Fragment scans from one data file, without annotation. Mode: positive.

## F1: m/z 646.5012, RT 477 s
mz,intensity
71.8341,5
462.3550,3
646.5016,100

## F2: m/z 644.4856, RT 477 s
mz,intensity
644.4858,100

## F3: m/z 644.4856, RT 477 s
mz,intensity
644.4860,100

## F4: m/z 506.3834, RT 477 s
mz,intensity
506.3834,100

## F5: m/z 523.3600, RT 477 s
mz,intensity
523.3606,100

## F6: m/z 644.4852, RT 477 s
mz,intensity
71.6101,5
644.4867,100

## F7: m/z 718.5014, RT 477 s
mz,intensity
86.0964,9
184.0734,100
549.4896,7
577.5186,84
718.5071,93

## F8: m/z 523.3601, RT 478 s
mz,intensity
523.3602,100

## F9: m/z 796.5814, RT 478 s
mz,intensity
88.5100,5
796.5820,100

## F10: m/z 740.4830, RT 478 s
mz,intensity
740.4830,100

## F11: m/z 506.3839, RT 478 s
mz,intensity
204.1382,16
488.4095,53
506.3801,100

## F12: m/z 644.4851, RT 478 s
mz,intensity
644.4869,100

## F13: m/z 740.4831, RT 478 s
mz,intensity
86.0964,8
557.4172,35
681.4097,29
740.4888,100

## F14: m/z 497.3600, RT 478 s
mz,intensity
477.3338,93
478.3366,28
497.3601,100

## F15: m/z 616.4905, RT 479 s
mz,intensity
616.4905,100

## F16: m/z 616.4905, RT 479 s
mz,intensity
68.4995,5
559.3368,8
616.4915,100

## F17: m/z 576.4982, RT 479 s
mz,intensity
576.4982,100

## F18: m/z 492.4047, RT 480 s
mz,intensity
492.3610,100

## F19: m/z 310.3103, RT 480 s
mz,intensity
310.3104,100

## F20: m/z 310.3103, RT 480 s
mz,intensity
293.2837,13
310.3105,100

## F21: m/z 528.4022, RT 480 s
mz,intensity
58.7117,5
528.4023,100

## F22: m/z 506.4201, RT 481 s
mz,intensity
506.4201,100

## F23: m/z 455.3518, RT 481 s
mz,intensity
455.3095,100

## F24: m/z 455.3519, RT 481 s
mz,intensity
437.3400,33
455.3519,100

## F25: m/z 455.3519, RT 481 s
mz,intensity
437.3377,24
455.3563,100

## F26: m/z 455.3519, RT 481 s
mz,intensity
437.3384,27
455.3541,100

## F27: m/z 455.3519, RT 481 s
mz,intensity
437.3411,30
455.3531,100

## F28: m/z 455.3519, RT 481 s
mz,intensity
455.3151,91
455.3539,100

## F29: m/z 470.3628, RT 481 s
mz,intensity
470.3627,100

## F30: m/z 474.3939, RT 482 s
mz,intensity
439.3572,20
474.3939,100

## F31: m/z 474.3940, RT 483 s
mz,intensity
109.1013,100

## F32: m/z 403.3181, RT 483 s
mz,intensity
403.3182,100

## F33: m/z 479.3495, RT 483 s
mz,intensity
479.3492,100

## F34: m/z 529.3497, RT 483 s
mz,intensity
529.3497,100

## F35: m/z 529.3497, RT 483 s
mz,intensity
123.0417,46
529.3451,100

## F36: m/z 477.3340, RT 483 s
mz,intensity
53.0373,5
477.3335,100

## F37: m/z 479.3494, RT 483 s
mz,intensity
53.2613,5
479.3494,100

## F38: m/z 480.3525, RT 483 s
mz,intensity
81.0447,2
110.0199,4
144.9821,3
202.0777,100
203.0809,14
381.3361,7
403.3181,8
404.3215,2
437.3412,4
439.3573,3
441.3727,3
457.3676,3
468.4044,20
469.4077,6
470.3627,3
474.3939,15
475.3972,5
477.3339,3
480.3527,3

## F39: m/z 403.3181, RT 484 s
mz,intensity
403.3181,100

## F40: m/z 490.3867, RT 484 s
mz,intensity
54.4876,5
490.3864,100

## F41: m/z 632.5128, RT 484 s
mz,intensity
632.5142,100

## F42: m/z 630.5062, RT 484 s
mz,intensity
70.0569,5
630.5063,100

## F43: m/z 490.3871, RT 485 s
mz,intensity
54.4876,5
490.3865,100

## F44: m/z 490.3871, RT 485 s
mz,intensity
54.4876,5
490.3860,100

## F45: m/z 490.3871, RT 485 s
mz,intensity
143.1068,40
490.3861,100

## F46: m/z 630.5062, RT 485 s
mz,intensity
72.0808,55
630.5060,100

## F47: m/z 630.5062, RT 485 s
mz,intensity
70.0569,5
72.0808,64
630.5060,100

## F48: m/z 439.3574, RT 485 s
mz,intensity
421.3460,16
439.3583,100

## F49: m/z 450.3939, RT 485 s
mz,intensity
450.3939,100

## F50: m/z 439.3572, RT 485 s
mz,intensity
439.3572,100

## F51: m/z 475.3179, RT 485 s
mz,intensity
475.3179,100
